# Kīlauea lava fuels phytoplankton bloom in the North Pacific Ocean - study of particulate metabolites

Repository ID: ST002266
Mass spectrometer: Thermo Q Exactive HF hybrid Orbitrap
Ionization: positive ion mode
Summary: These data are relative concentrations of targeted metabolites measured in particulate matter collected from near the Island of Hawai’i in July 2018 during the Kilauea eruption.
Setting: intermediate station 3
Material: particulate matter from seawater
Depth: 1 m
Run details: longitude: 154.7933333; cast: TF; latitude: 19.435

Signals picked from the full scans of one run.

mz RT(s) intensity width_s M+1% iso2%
216.9397 82 4.9e4 42 - -
125.0712 82 4.2e4 14 - -
126.0055 82 4.0e4 7 - -
129.0548 82 4.9e4 40 - -
367.2343 82 4.9e4 1 - -
105.0339 82 4.1e4 69 - -
208.1334 83 1.8e5 3 - -
226.0386 83 4.8e4 4 - -
253.6525 83 1.2e5 3 - -
183.9883 83 6.7e4 3 - -
140.5338 83 4.3e4 4 - -
200.8772 83 3.6e4 5 - -
99.0142 83 8.2e4 10 - -
128.1072 83 4.1e4 17 - -
173.9596 83 3.8e4 4 - -
110.5220 84 1.4e5 4 - -
229.1549 84 1.2e5 5 - -
226.1369 84 7.9e4 2 - -
237.1235 84 6.9e4 3 - -
180.5741 84 5.8e4 14 - -
159.9633 84 4.7e4 10 - -
105.0703 84 4.7e4 57 - -
126.9556 84 3.9e4 8 - -
169.0089 84 4.1e4 18 - -
214.9005 84 3.8e4 3 - -
252.6464 84 7.6e4 2 - -
141.9836 84 7.5e4 5 - -
168.0099 84 3.5e4 7 - -
285.1446 85 4.8e4 4 - -
125.9613 85 3.5e4 3 - -
359.1815 85 6.3e4 4 - -
200.9912 85 4.3e4 6 - -
186.1854 85 4.3e4 40 - -
345.2023 85 4.3e4 5 - -
239.1755 85 2.0e5 2 - -
178.0724 85 2.0e5 3 - -
117.1026 85 1.4e5 3 - -
160.0228 85 5.9e4 3 - -
210.0612 85 4.8e4 4 - -
224.8763 85 4.1e4 2 - -
